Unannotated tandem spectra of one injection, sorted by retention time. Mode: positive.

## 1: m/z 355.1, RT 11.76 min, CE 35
[picco 267.0 int. 1000; picco 284.9 int. 125; picco 339.1 int. 37; picco 337.1 int. 28]

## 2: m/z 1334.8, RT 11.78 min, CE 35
[picco 1239.6 int. 1000; picco 1087.3 int. 311; picco 1240.7 int. 260; picco 1087.9 int. 241; picco 1105.1 int. 233; picco 993.7 int. 180; picco 1145.8 int. 139; picco 1105.9 int. 124; picco 992.5 int. 119; picco 1238.7 int. 112; picco 1144.8 int. 112; picco 1220.0 int. 104; picco 1198.5 int. 99; picco 1104.0 int. 98]

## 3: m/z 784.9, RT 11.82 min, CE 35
[picco 691.0 int. 1000; picco 670.8 int. 603; picco 766.6 int. 293; picco 669.9 int. 258; picco 690.2 int. 231; picco 767.2 int. 84; picco 597.0 int. 79; picco 707.3 int. 79; picco 648.9 int. 77; picco 767.9 int. 77; picco 688.9 int. 75; picco 708.3 int. 63; picco 765.5 int. 40; picco 705.0 int. 35]

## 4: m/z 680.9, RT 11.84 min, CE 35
[picco 586.8 int. 1000; picco 604.7 int. 86; picco 493.0 int. 56; picco 662.8 int. 48; picco 430.9 int. 23]

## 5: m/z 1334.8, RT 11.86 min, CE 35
[picco 1239.7 int. 1000; picco 1087.9 int. 378; picco 1240.8 int. 360; picco 1145.4 int. 350; picco 1087.2 int. 269; picco 1105.1 int. 184; picco 1146.4 int. 168; picco 1219.8 int. 134; picco 994.0 int. 132; picco 1104.0 int. 124; picco 1196.7 int. 113; picco 991.8 int. 113; picco 990.9 int. 104; picco 1239.1 int. 98]

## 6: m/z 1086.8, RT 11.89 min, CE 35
[picco 972.7 int. 1000; picco 992.8 int. 425; picco 990.3 int. 322; picco 950.9 int. 136; picco 972.0 int. 124; picco 898.7 int. 90; picco 1068.6 int. 84; picco 1067.2 int. 49; picco 991.5 int. 41; picco 858.8 int. 33; picco 1051.6 int. 32; picco 954.5 int. 30; picco 1070.4 int. 29; picco 1010.7 int. 26]

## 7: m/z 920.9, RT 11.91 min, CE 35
[picco 826.8 int. 1000; picco 806.5 int. 332; picco 902.8 int. 325; picco 807.1 int. 164; picco 826.2 int. 142; picco 805.9 int. 141; picco 784.9 int. 102; picco 844.9 int. 90; picco 844.0 int. 66; picco 692.3 int. 63; picco 754.2 int. 50; picco 788.8 int. 47; picco 767.0 int. 44; picco 787.7 int. 44]

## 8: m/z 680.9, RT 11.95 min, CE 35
[picco 586.9 int. 1000; picco 586.3 int. 191; picco 604.6 int. 88; picco 492.8 int. 80; picco 662.9 int. 45]

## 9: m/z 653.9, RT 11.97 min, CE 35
[picco 635.1 int. 1000; picco 559.2 int. 722; picco 539.2 int. 479; picco 540.0 int. 429; picco 560.1 int. 393; picco 636.2 int. 218; picco 557.5 int. 206; picco 576.7 int. 156; picco 617.1 int. 138; picco 522.9 int. 126; picco 626.4 int. 122; picco 607.1 int. 117; picco 577.9 int. 112; picco 516.7 int. 107]

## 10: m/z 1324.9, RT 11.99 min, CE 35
[picco 1230.8 int. 1000; picco 1136.7 int. 648; picco 1188.8 int. 522; picco 1230.1 int. 314; picco 1248.7 int. 302; picco 1209.5 int. 297; picco 1250.2 int. 217; picco 1210.8 int. 178; picco 1154.4 int. 167; picco 1307.1 int. 143; picco 1247.8 int. 132; picco 1064.8 int. 122; picco 1094.8 int. 113; picco 1306.0 int. 112]

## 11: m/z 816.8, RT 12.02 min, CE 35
[picco 722.9 int. 1000; picco 722.1 int. 417; picco 798.7 int. 320; picco 702.7 int. 294; picco 740.7 int. 253; picco 680.9 int. 240; picco 701.8 int. 157; picco 679.9 int. 101; picco 797.6 int. 81; picco 721.1 int. 73; picco 628.8 int. 67; picco 740.0 int. 61; picco 646.4 int. 48; picco 799.8 int. 40]

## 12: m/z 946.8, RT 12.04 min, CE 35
[picco 810.9 int. 1000; picco 852.7 int. 548; picco 716.9 int. 76; picco 828.3 int. 72; picco 832.8 int. 50; picco 870.4 int. 38; picco 810.2 int. 38; picco 829.3 int. 36; picco 674.7 int. 34; picco 851.0 int. 32; picco 871.3 int. 26]

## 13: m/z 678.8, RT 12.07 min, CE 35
[picco 586.9 int. 1000; picco 605.0 int. 51; picco 492.5 int. 43; picco 662.9 int. 34; picco 604.3 int. 33; picco 493.2 int. 29; picco 662.0 int. 20]

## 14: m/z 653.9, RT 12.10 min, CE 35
[picco 558.8 int. 1000; picco 560.0 int. 739; picco 635.1 int. 683; picco 539.9 int. 491; picco 635.8 int. 488; picco 538.9 int. 344; picco 517.0 int. 247; picco 636.6 int. 218; picco 558.1 int. 191; picco 630.6 int. 177; picco 608.0 int. 151; picco 522.8 int. 143; picco 606.7 int. 138; picco 578.2 int. 128]

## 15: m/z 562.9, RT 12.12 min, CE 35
[picco 545.0 int. 1000; picco 562.9 int. 73; picco 469.0 int. 47; picco 449.1 int. 31; picco 475.1 int. 24]

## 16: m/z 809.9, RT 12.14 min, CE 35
[picco 716.9 int. 1000; picco 792.9 int. 649; picco 717.8 int. 326; picco 793.8 int. 291; picco 697.6 int. 157; picco 716.2 int. 145; picco 794.7 int. 135; picco 734.3 int. 113; picco 676.1 int. 69; picco 622.8 int. 65; picco 735.1 int. 57; picco 680.9 int. 44; picco 674.9 int. 40; picco 623.9 int. 33]

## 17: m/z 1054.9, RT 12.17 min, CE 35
[picco 961.0 int. 1000; picco 941.0 int. 358; picco 1036.8 int. 274; picco 940.2 int. 241; picco 960.3 int. 237; picco 918.7 int. 154; picco 1037.5 int. 107; picco 867.0 int. 105; picco 978.9 int. 100; picco 959.5 int. 83; picco 1016.9 int. 68; picco 774.6 int. 57; picco 825.0 int. 49; picco 1018.7 int. 45]

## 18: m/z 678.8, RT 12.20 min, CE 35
[picco 586.9 int. 1000; picco 586.2 int. 221; picco 493.0 int. 79; picco 663.0 int. 56; picco 662.2 int. 51; picco 604.8 int. 49; picco 544.9 int. 37; picco 603.7 int. 23; picco 399.0 int. 22]

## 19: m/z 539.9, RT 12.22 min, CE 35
[picco 522.8 int. 1000; picco 445.8 int. 140; picco 522.1 int. 129; picco 540.0 int. 79]

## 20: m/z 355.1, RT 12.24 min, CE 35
[picco 267.0 int. 1000; picco 285.0 int. 133; picco 339.0 int. 46; picco 337.0 int. 22]

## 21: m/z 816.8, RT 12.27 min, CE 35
[picco 722.9 int. 1000; picco 798.7 int. 379; picco 680.9 int. 371; picco 740.7 int. 368; picco 722.1 int. 306; picco 702.4 int. 189; picco 680.0 int. 151; picco 703.1 int. 143; picco 797.7 int. 97; picco 740.0 int. 77; picco 721.1 int. 74; picco 628.9 int. 68; picco 429.0 int. 67; picco 701.4 int. 65]

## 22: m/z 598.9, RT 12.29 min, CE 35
[picco 580.9 int. 1000; picco 504.9 int. 407; picco 484.9 int. 352; picco 580.0 int. 330; picco 598.9 int. 260; picco 582.0 int. 190; picco 483.9 int. 171; picco 333.0 int. 161; picco 503.9 int. 111; picco 552.9 int. 56; picco 563.1 int. 55; picco 463.0 int. 55; picco 587.3 int. 52; picco 522.8 int. 48]

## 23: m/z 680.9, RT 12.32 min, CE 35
[picco 586.9 int. 1000; picco 586.2 int. 107; picco 662.7 int. 78; picco 493.0 int. 59; picco 604.3 int. 46; picco 566.9 int. 30; picco 605.0 int. 25; picco 565.9 int. 24; picco 544.9 int. 21; picco 431.0 int. 21]

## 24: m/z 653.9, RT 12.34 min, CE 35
[picco 539.9 int. 1000; picco 636.0 int. 754; picco 635.1 int. 701; picco 559.9 int. 596; picco 559.2 int. 578; picco 637.0 int. 284; picco 517.9 int. 267; picco 633.4 int. 203; picco 617.4 int. 201; picco 561.1 int. 167; picco 557.4 int. 161; picco 538.8 int. 150; picco 622.8 int. 138; picco 517.0 int. 135]

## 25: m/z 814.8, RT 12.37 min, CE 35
[picco 722.9 int. 1000; picco 798.9 int. 364; picco 703.0 int. 362; picco 680.8 int. 357; picco 722.1 int. 318; picco 702.3 int. 312; picco 740.7 int. 201; picco 680.0 int. 138; picco 798.1 int. 121; picco 720.7 int. 76; picco 431.1 int. 65; picco 740.0 int. 63; picco 720.0 int. 59; picco 797.3 int. 57]

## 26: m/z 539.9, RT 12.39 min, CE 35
[picco 522.9 int. 1000; picco 522.1 int. 328; picco 445.9 int. 233; picco 428.9 int. 34; picco 445.1 int. 31; picco 540.0 int. 25; picco 521.0 int. 22; picco 425.9 int. 21]

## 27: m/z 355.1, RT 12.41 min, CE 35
[picco 267.0 int. 1000; picco 285.1 int. 129; picco 339.1 int. 33; picco 336.9 int. 30; picco 284.4 int. 23]

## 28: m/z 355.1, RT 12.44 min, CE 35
[picco 267.0 int. 1000; picco 285.0 int. 147; picco 339.1 int. 39; picco 337.0 int. 28]

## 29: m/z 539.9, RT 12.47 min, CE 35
[picco 522.7 int. 1000; picco 445.9 int. 150; picco 522.0 int. 143; picco 445.1 int. 57; picco 539.8 int. 50; picco 520.9 int. 39; picco 426.1 int. 29; picco 443.7 int. 23; picco 463.7 int. 21]

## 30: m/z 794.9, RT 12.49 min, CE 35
[picco 661.0 int. 1000; picco 682.9 int. 657; picco 778.7 int. 532; picco 702.8 int. 308; picco 294.9 int. 271; picco 682.2 int. 241; picco 524.9 int. 218; picco 660.3 int. 215; picco 701.8 int. 69; picco 664.9 int. 65; picco 761.2 int. 49; picco 700.6 int. 40; picco 779.9 int. 39; picco 760.5 int. 38]

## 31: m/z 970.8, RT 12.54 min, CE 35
[picco 856.8 int. 1000; picco 834.9 int. 455; picco 876.7 int. 414; picco 952.9 int. 206; picco 874.6 int. 140; picco 833.5 int. 109; picco 970.6 int. 73; picco 875.7 int. 66; picco 762.9 int. 50; picco 782.9 int. 48; picco 951.8 int. 37; picco 760.9 int. 31; picco 398.7 int. 28; picco 894.8 int. 27]

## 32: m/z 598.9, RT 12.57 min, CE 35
[picco 581.0 int. 1000; picco 505.0 int. 304; picco 580.2 int. 258; picco 484.9 int. 238; picco 483.9 int. 209; picco 582.0 int. 188; picco 598.9 int. 173; picco 504.1 int. 138; picco 332.8 int. 123; picco 562.9 int. 96; picco 552.9 int. 94; picco 463.0 int. 83; picco 462.0 int. 65; picco 579.0 int. 56]

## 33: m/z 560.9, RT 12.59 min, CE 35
[picco 466.9 int. 1000; picco 542.9 int. 940; picco 425.1 int. 477; picco 542.1 int. 369; picco 446.9 int. 344; picco 445.9 int. 237; picco 466.0 int. 224; picco 159.0 int. 199; picco 464.9 int. 141; picco 488.1 int. 119; picco 560.9 int. 90; picco 503.2 int. 86; picco 540.9 int. 70; picco 393.7 int. 58]

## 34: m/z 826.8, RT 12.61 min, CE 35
[picco 810.7 int. 1000; picco 714.7 int. 308; picco 734.8 int. 277; picco 692.0 int. 222; picco 809.7 int. 141; picco 733.7 int. 121; picco 693.1 int. 101; picco 713.5 int. 71; picco 732.8 int. 69; picco 812.1 int. 50; picco 809.1 int. 49; picco 752.5 int. 49; picco 690.9 int. 46; picco 742.9 int. 41]

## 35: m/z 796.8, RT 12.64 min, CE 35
[picco 661.0 int. 1000; picco 682.9 int. 586; picco 779.0 int. 304; picco 294.9 int. 242; picco 660.1 int. 214; picco 682.0 int. 205; picco 778.3 int. 188; picco 703.0 int. 151; picco 525.0 int. 149; picco 702.4 int. 106; picco 700.4 int. 63; picco 760.7 int. 45; picco 664.8 int. 44; picco 720.9 int. 42]

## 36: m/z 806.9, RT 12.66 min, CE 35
[picco 712.9 int. 1000; picco 692.8 int. 803; picco 788.7 int. 763; picco 670.7 int. 390; picco 788.0 int. 153; picco 770.9 int. 135; picco 711.5 int. 95; picco 806.6 int. 75; picco 618.9 int. 63; picco 760.6 int. 60; picco 535.0 int. 60; picco 694.9 int. 56; picco 516.9 int. 46; picco 789.8 int. 45]

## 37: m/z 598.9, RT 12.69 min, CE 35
[picco 580.9 int. 1000; picco 485.0 int. 323; picco 505.1 int. 231; picco 580.0 int. 167; picco 581.8 int. 160; picco 483.9 int. 141; picco 562.7 int. 132; picco 598.7 int. 122; picco 504.3 int. 119; picco 333.0 int. 114; picco 552.9 int. 102; picco 463.1 int. 93; picco 525.8 int. 62; picco 522.4 int. 55]

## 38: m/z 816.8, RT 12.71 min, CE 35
[picco 722.8 int. 1000; picco 702.9 int. 850; picco 798.8 int. 598; picco 680.8 int. 485; picco 702.0 int. 348; picco 797.8 int. 249; picco 720.5 int. 203; picco 544.9 int. 203; picco 740.7 int. 193; picco 722.0 int. 167; picco 431.0 int. 166; picco 679.9 int. 146; picco 780.7 int. 84; picco 629.0 int. 69]

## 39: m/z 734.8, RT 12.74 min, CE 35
[picco 716.8 int. 1000; picco 734.8 int. 566; picco 333.0 int. 501; picco 716.2 int. 331; picco 641.1 int. 216; picco 620.9 int. 210; picco 599.1 int. 131; picco 620.2 int. 87; picco 640.3 int. 80; picco 598.1 int. 68; picco 619.6 int. 52; picco 602.9 int. 50; picco 638.9 int. 42; picco 717.9 int. 36]

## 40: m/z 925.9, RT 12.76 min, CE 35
[picco 812.0 int. 1000; picco 811.2 int. 832; picco 907.8 int. 708; picco 789.9 int. 416; picco 831.8 int. 410; picco 907.2 int. 393; picco 810.2 int. 189; picco 788.7 int. 173; picco 830.9 int. 148; picco 793.1 int. 128; picco 890.1 int. 100; picco 721.9 int. 98; picco 862.5 int. 94; picco 838.0 int. 82]

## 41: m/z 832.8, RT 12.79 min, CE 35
[picco 696.9 int. 1000; picco 738.8 int. 367; picco 696.3 int. 212; picco 814.8 int. 208; picco 718.9 int. 185; picco 718.0 int. 140; picco 561.0 int. 138; picco 431.0 int. 105; picco 425.0 int. 101; picco 813.7 int. 82; picco 832.8 int. 37; picco 560.3 int. 35; picco 736.5 int. 27; picco 737.4 int. 26]

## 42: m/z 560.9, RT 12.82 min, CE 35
[picco 543.0 int. 1000; picco 467.1 int. 632; picco 542.1 int. 399; picco 425.0 int. 385; picco 466.1 int. 297; picco 446.9 int. 236; picco 158.8 int. 198; picco 446.3 int. 171; picco 560.8 int. 156; picco 464.9 int. 120; picco 540.8 int. 93; picco 424.2 int. 71; picco 484.8 int. 61; picco 488.1 int. 53]

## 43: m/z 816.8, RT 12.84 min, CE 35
[picco 722.9 int. 1000; picco 702.9 int. 691; picco 680.9 int. 638; picco 702.0 int. 540; picco 798.7 int. 525; picco 680.1 int. 393; picco 545.0 int. 300; picco 431.0 int. 284; picco 722.0 int. 247; picco 720.8 int. 192; picco 797.8 int. 191; picco 741.0 int. 178; picco 428.9 int. 160; picco 544.2 int. 130]

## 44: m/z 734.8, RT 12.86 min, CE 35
[picco 716.8 int. 1000; picco 333.0 int. 534; picco 734.9 int. 527; picco 621.1 int. 309; picco 640.8 int. 265; picco 716.1 int. 232; picco 619.8 int. 107; picco 599.0 int. 100; picco 598.1 int. 100; picco 425.0 int. 56; picco 639.8 int. 48; picco 618.3 int. 29; picco 658.1 int. 29; picco 603.0 int. 25]

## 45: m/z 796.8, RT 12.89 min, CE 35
[picco 661.0 int. 1000; picco 682.9 int. 750; picco 778.7 int. 590; picco 660.3 int. 542; picco 294.9 int. 396; picco 524.9 int. 292; picco 702.8 int. 252; picco 681.9 int. 105; picco 665.0 int. 96; picco 776.9 int. 73; picco 700.9 int. 72; picco 702.1 int. 57; picco 779.9 int. 54; picco 750.9 int. 53]

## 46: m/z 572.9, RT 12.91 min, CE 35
[picco 458.9 int. 1000; picco 554.9 int. 602; picco 479.0 int. 273; picco 554.1 int. 157; picco 555.7 int. 74; picco 572.9 int. 59; picco 437.0 int. 53; picco 477.1 int. 37; picco 557.7 int. 35; picco 553.0 int. 35; picco 542.1 int. 30; picco 441.0 int. 29; picco 496.8 int. 27; picco 543.2 int. 26]

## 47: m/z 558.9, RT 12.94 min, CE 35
[picco 542.9 int. 1000; picco 466.9 int. 591; picco 541.9 int. 451; picco 446.9 int. 360; picco 424.9 int. 352; picco 466.1 int. 245; picco 445.8 int. 158; picco 465.1 int. 121; picco 159.0 int. 97; picco 484.5 int. 91; picco 543.8 int. 84; picco 318.3 int. 58; picco 534.7 int. 50; picco 540.3 int. 46]

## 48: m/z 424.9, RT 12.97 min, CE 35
[picco 159.0 int. 1000; picco 331.0 int. 228; picco 406.9 int. 170; picco 405.8 int. 78; picco 424.9 int. 46; picco 311.0 int. 34; picco 415.8 int. 24; picco 310.1 int. 21; picco 348.9 int. 20]

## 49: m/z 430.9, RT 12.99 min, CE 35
[picco 158.9 int. 1000; picco 342.1 int. 828; picco 343.1 int. 407; picco 341.1 int. 278; picco 413.0 int. 227; picco 295.0 int. 161; picco 337.1 int. 114; picco 336.5 int. 93; picco 321.1 int. 93; picco 294.3 int. 86; picco 318.9 int. 84; picco 317.0 int. 77; picco 359.6 int. 72; picco 412.0 int. 60]

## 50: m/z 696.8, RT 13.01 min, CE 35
[picco 561.0 int. 1000; picco 560.3 int. 94; picco 679.0 int. 69; picco 602.9 int. 68; picco 582.0 int. 49; picco 583.0 int. 44; picco 678.4 int. 31]

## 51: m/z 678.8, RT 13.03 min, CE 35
[picco 586.9 int. 1000; picco 545.1 int. 318; picco 663.0 int. 228; picco 544.4 int. 128; picco 566.1 int. 112; picco 662.0 int. 111; picco 566.9 int. 96; picco 492.9 int. 64; picco 604.8 int. 46; picco 584.8 int. 39; picco 604.0 int. 37; picco 644.9 int. 35; picco 431.0 int. 24; picco 415.1 int. 21]

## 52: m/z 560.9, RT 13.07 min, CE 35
[picco 542.9 int. 1000; picco 466.9 int. 679; picco 425.0 int. 587; picco 446.9 int. 398; picco 542.0 int. 317; picco 466.2 int. 279; picco 159.0 int. 226; picco 465.1 int. 160; picco 446.0 int. 149; picco 560.8 int. 123; picco 541.3 int. 100; picco 464.2 int. 87; picco 519.8 int. 78; picco 525.1 int. 75]

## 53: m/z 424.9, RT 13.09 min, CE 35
[picco 158.9 int. 1000; picco 331.0 int. 172; picco 406.9 int. 114; picco 405.9 int. 58; picco 330.3 int. 38; picco 424.9 int. 38; picco 348.7 int. 36; picco 401.1 int. 25; picco 415.8 int. 23; picco 414.8 int. 22; picco 407.6 int. 22; picco 288.9 int. 20]

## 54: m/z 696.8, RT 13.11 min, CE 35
[picco 560.9 int. 1000; picco 678.8 int. 71; picco 582.0 int. 53; picco 582.8 int. 51; picco 603.0 int. 39]

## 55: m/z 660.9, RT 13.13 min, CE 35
[picco 642.9 int. 1000; picco 546.9 int. 858; picco 566.9 int. 775; picco 565.8 int. 344; picco 524.9 int. 260; picco 528.8 int. 244; picco 546.0 int. 224; picco 660.7 int. 204; picco 641.9 int. 192; picco 524.0 int. 117; picco 623.7 int. 105; picco 641.3 int. 97; picco 564.5 int. 86; picco 563.7 int. 73]

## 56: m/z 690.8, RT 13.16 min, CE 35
[picco 596.9 int. 1000; picco 555.1 int. 339; picco 673.1 int. 279; picco 554.1 int. 220; picco 576.1 int. 218; picco 576.8 int. 177; picco 672.0 int. 117; picco 690.7 int. 72; picco 572.3 int. 47; picco 614.0 int. 47; picco 418.1 int. 46; picco 594.0 int. 36; picco 614.8 int. 36; picco 571.7 int. 33]

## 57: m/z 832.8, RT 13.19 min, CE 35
[picco 696.8 int. 1000; picco 738.7 int. 222; picco 560.9 int. 135; picco 424.8 int. 112; picco 718.7 int. 108; picco 814.8 int. 93; picco 431.1 int. 49; picco 813.8 int. 45; picco 717.7 int. 42]

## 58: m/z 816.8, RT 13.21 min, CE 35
[picco 702.7 int. 1000; picco 680.9 int. 674; picco 722.8 int. 648; picco 798.8 int. 593; picco 701.8 int. 469; picco 544.9 int. 464; picco 680.2 int. 431; picco 431.0 int. 343; picco 798.2 int. 292; picco 740.5 int. 239; picco 428.9 int. 220; picco 816.8 int. 113; picco 429.9 int. 98; picco 720.6 int. 97]

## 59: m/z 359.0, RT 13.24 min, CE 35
[picco 341.0 int. 1000; picco 270.0 int. 184; picco 269.1 int. 150; picco 271.1 int. 102; picco 326.9 int. 99; picco 358.9 int. 74; picco 268.1 int. 57; picco 342.1 int. 48; picco 287.0 int. 46; picco 264.9 int. 44; picco 338.9 int. 34; picco 337.5 int. 31; picco 288.9 int. 24; picco 350.4 int. 21]

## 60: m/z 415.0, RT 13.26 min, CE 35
[picco 326.9 int. 1000; picco 397.0 int. 116; picco 344.9 int. 87; picco 300.9 int. 60; picco 399.0 int. 47; picco 405.3 int. 45; picco 344.2 int. 30; picco 320.8 int. 28]

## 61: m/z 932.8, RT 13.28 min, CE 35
[picco 818.7 int. 1000; picco 914.4 int. 992; picco 796.8 int. 558; picco 915.2 int. 439; picco 795.9 int. 317; picco 838.7 int. 190; picco 896.1 int. 190; picco 817.6 int. 182; picco 431.0 int. 129; picco 897.1 int. 109; picco 786.4 int. 103; picco 704.3 int. 101; picco 814.7 int. 81; picco 886.4 int. 81]

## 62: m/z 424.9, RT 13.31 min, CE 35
[picco 158.9 int. 1000; picco 330.9 int. 227; picco 407.0 int. 141; picco 405.9 int. 83; picco 415.7 int. 54; picco 311.1 int. 38; picco 309.9 int. 31; picco 348.8 int. 27; picco 416.4 int. 26; picco 400.7 int. 22]

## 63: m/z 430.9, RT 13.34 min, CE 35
[picco 158.9 int. 1000; picco 342.1 int. 733; picco 343.1 int. 351; picco 341.1 int. 233; picco 412.9 int. 163; picco 295.0 int. 148; picco 337.0 int. 127; picco 320.9 int. 117; picco 317.0 int. 98; picco 412.2 int. 80; picco 294.1 int. 69; picco 318.9 int. 62; picco 359.2 int. 41; picco 315.8 int. 37]

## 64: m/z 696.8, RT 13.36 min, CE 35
[picco 560.9 int. 1000; picco 678.7 int. 72; picco 679.5 int. 42; picco 582.8 int. 41; picco 582.0 int. 32; picco 602.8 int. 28; picco 677.8 int. 28]

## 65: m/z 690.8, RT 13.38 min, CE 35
[picco 596.8 int. 1000; picco 554.9 int. 322; picco 672.9 int. 220; picco 575.9 int. 182; picco 576.9 int. 161; picco 672.0 int. 154; picco 614.7 int. 108; picco 553.9 int. 90; picco 572.3 int. 87; picco 680.9 int. 70; picco 555.6 int. 66; picco 690.7 int. 37; picco 671.3 int. 37; picco 595.3 int. 36]

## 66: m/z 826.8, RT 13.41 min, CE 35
[picco 690.9 int. 1000; picco 808.5 int. 289; picco 733.0 int. 186; picco 689.8 int. 164; picco 711.9 int. 151; picco 712.9 int. 138; picco 708.2 int. 99; picco 652.3 int. 86; picco 561.0 int. 65; picco 809.5 int. 61; picco 707.5 int. 61; picco 732.3 int. 59; picco 807.7 int. 54; picco 806.4 int. 46]

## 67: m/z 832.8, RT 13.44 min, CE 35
[picco 696.7 int. 1000; picco 738.9 int. 169; picco 561.0 int. 124; picco 718.9 int. 97; picco 814.7 int. 85; picco 424.9 int. 70; picco 718.1 int. 60; picco 431.0 int. 57; picco 813.7 int. 40; picco 560.3 int. 24; picco 737.7 int. 24]

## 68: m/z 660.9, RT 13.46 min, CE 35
[picco 546.9 int. 1000; picco 643.0 int. 765; picco 566.9 int. 673; picco 642.2 int. 639; picco 545.9 int. 365; picco 524.9 int. 342; picco 528.8 int. 323; picco 641.5 int. 231; picco 566.1 int. 177; picco 624.1 int. 133; picco 630.2 int. 117; picco 564.1 int. 102; picco 644.0 int. 99; picco 524.0 int. 94]

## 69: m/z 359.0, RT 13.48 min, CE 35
[picco 341.0 int. 1000; picco 270.0 int. 225; picco 269.0 int. 111; picco 271.1 int. 84; picco 327.0 int. 80; picco 268.0 int. 75; picco 264.9 int. 43; picco 343.1 int. 38; picco 342.0 int. 36; picco 329.5 int. 36; picco 288.1 int. 35; picco 358.9 int. 34; picco 337.8 int. 33; picco 286.9 int. 22]

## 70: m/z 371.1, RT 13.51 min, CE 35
[picco 355.1 int. 1000; picco 352.9 int. 140; picco 354.0 int. 37; picco 362.2 int. 25; picco 147.0 int. 22; picco 282.2 int. 21; picco 276.9 int. 21; picco 283.1 int. 20]

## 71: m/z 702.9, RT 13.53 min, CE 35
[picco 684.8 int. 1000; picco 295.0 int. 671; picco 566.9 int. 570; picco 589.0 int. 550; picco 588.2 int. 490; picco 430.9 int. 481; picco 684.2 int. 259; picco 608.9 int. 258; picco 566.1 int. 236; picco 607.9 int. 121; picco 606.9 int. 120; picco 685.8 int. 106; picco 702.9 int. 101; picco 645.3 int. 88]

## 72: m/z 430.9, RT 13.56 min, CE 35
[picco 159.0 int. 1000; picco 342.0 int. 730; picco 343.0 int. 392; picco 341.0 int. 329; picco 295.1 int. 205; picco 413.1 int. 193; picco 336.8 int. 160; picco 320.9 int. 111; picco 316.9 int. 106; picco 294.3 int. 88; picco 359.5 int. 77; picco 412.0 int. 74; picco 318.9 int. 58; picco 316.0 int. 43]

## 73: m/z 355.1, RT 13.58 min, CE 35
[picco 267.0 int. 1000; picco 284.9 int. 145; picco 339.1 int. 48; picco 337.0 int. 39]

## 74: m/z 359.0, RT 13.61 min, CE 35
[picco 341.0 int. 1000; picco 270.0 int. 331; picco 268.9 int. 161; picco 327.1 int. 105; picco 268.1 int. 92; picco 271.0 int. 86; picco 358.7 int. 73; picco 342.1 int. 60; picco 350.6 int. 46; picco 287.1 int. 44; picco 337.8 int. 35; picco 264.9 int. 32; picco 343.1 int. 31; picco 267.0 int. 31]

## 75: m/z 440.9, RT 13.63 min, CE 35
[picco 411.2 int. 1000; picco 191.1 int. 390; picco 423.5 int. 265; picco 412.3 int. 165; picco 421.2 int. 154; picco 159.0 int. 134; picco 424.3 int. 110; picco 422.7 int. 107; picco 432.9 int. 59; picco 327.2 int. 44; picco 425.2 int. 44; picco 393.1 int. 43; picco 260.1 int. 42; picco 347.8 int. 33]

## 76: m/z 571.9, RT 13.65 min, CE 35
[picco 459.0 int. 1000; picco 555.0 int. 431; picco 458.3 int. 386; picco 479.1 int. 285; picco 554.3 int. 233; picco 437.0 int. 109; picco 542.2 int. 98; picco 428.2 int. 86; picco 345.1 int. 84; picco 515.2 int. 75; picco 556.0 int. 55; picco 478.0 int. 53; picco 553.1 int. 49; picco 476.7 int. 47]

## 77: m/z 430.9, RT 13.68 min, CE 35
[picco 158.9 int. 1000; picco 342.1 int. 859; picco 343.1 int. 349; picco 341.2 int. 322; picco 413.0 int. 232; picco 336.8 int. 185; picco 295.0 int. 177; picco 320.9 int. 161; picco 317.0 int. 113; picco 359.7 int. 113; picco 294.2 int. 103; picco 412.1 int. 98; picco 318.8 int. 83; picco 316.2 int. 53]

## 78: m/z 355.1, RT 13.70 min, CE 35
[picco 267.0 int. 1000; picco 284.9 int. 156; picco 339.2 int. 45; picco 337.0 int. 40]

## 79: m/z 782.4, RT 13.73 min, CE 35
[picco 765.4 int. 1000; picco 764.6 int. 597; picco 667.9 int. 302; picco 645.9 int. 250; picco 763.7 int. 195; picco 748.5 int. 184; picco 722.4 int. 171; picco 747.4 int. 167; picco 608.3 int. 156; picco 590.4 int. 138; picco 730.3 int. 100; picco 704.3 int. 87; picco 746.5 int. 79; picco 625.3 int. 66]

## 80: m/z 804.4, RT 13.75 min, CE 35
[picco 786.4 int. 1000; picco 630.3 int. 196; picco 785.8 int. 75; picco 689.8 int. 74; picco 768.4 int. 65; picco 667.7 int. 30; picco 787.3 int. 21]

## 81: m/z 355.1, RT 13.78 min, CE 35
[picco 267.0 int. 1000; picco 285.1 int. 96; picco 339.1 int. 38; picco 284.5 int. 29; picco 337.0 int. 23]

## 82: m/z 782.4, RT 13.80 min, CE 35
[picco 765.5 int. 1000; picco 764.5 int. 368; picco 667.9 int. 187; picco 748.6 int. 165; picco 645.9 int. 139; picco 763.7 int. 121; picco 722.4 int. 118; picco 747.6 int. 100; picco 608.4 int. 77; picco 590.4 int. 73; picco 730.4 int. 60; picco 505.3 int. 55; picco 458.4 int. 50; picco 602.4 int. 49]

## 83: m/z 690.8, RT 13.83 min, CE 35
[picco 596.8 int. 1000; picco 554.8 int. 444; picco 672.2 int. 363; picco 576.8 int. 348; picco 673.0 int. 286; picco 576.0 int. 284; picco 572.2 int. 118; picco 673.9 int. 78; picco 613.9 int. 74; picco 614.7 int. 69; picco 553.8 int. 67; picco 555.6 int. 56; picco 594.4 int. 49; picco 633.4 int. 48]

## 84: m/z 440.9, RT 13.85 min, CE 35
[picco 411.2 int. 1000; picco 191.1 int. 506; picco 423.6 int. 384; picco 412.3 int. 181; picco 421.2 int. 130; picco 432.4 int. 120; picco 422.6 int. 92; picco 159.0 int. 69; picco 425.0 int. 64; picco 393.3 int. 47; picco 433.2 int. 45; picco 260.1 int. 40; picco 396.8 int. 34; picco 192.2 int. 32]

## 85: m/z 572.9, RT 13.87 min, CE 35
[picco 459.1 int. 1000; picco 458.4 int. 423; picco 555.1 int. 415; picco 479.1 int. 306; picco 554.2 int. 282; picco 428.3 int. 118; picco 542.2 int. 111; picco 563.4 int. 83; picco 515.2 int. 78; picco 345.1 int. 77; picco 437.0 int. 69; picco 478.4 int. 66; picco 552.9 int. 66; picco 556.0 int. 63]

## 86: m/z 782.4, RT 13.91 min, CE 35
[picco 765.4 int. 1000; picco 764.4 int. 363; picco 667.8 int. 148; picco 722.5 int. 147; picco 748.5 int. 144; picco 747.4 int. 121; picco 608.4 int. 116; picco 763.8 int. 116; picco 645.8 int. 106; picco 590.4 int. 88; picco 730.3 int. 74; picco 505.3 int. 59; picco 704.4 int. 52; picco 625.4 int. 51]

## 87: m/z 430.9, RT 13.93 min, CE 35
[picco 158.9 int. 1000; picco 342.1 int. 748; picco 343.1 int. 391; picco 341.1 int. 319; picco 295.0 int. 209; picco 413.0 int. 201; picco 421.4 int. 163; picco 336.9 int. 158; picco 316.9 int. 121; picco 320.7 int. 94; picco 412.0 int. 93; picco 294.1 int. 87; picco 318.9 int. 78; picco 358.8 int. 53]

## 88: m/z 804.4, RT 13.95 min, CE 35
[picco 786.4 int. 1000; picco 630.3 int. 193; picco 768.4 int. 52; picco 689.9 int. 33]

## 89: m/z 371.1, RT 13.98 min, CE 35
[picco 355.1 int. 1000; picco 354.5 int. 363; picco 352.8 int. 195; picco 361.6 int. 97; picco 362.4 int. 84; picco 360.8 int. 62; picco 340.9 int. 53; picco 283.1 int. 37; picco 147.0 int. 36; picco 129.1 int. 35; picco 282.2 int. 32; picco 281.5 int. 30; picco 277.1 int. 22]

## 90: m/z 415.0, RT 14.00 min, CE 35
[picco 326.9 int. 1000; picco 405.4 int. 630; picco 396.8 int. 175; picco 406.4 int. 109; picco 344.9 int. 82; picco 301.0 int. 75; picco 399.2 int. 61; picco 398.0 int. 54; picco 324.6 int. 44; picco 321.0 int. 35; picco 325.3 int. 32; picco 390.4 int. 32; picco 344.2 int. 27; picco 329.0 int. 22]

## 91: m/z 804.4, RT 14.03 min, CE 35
[picco 786.4 int. 1000; picco 630.3 int. 211; picco 768.5 int. 58; picco 689.9 int. 27]

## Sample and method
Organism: Homo sapiens
Instrument: Thermo LTQ XL
Study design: In-gel proteomic characterization of pooled exercise-induced sweat to deepen coverage of the sweat protein content. Pooled sweat was separated on two SDS-PAGE gels with different loading (peptide-based vs protein-based), and gel slices were analysed.
Sample: method: gel loaded with 2ug_Protein; treatment: exercise on treadmill; material: sweat; fraction: gel slice E
Dataset: The in-gel proteomic characterization of exercise-induced sweat - (part III)
Repository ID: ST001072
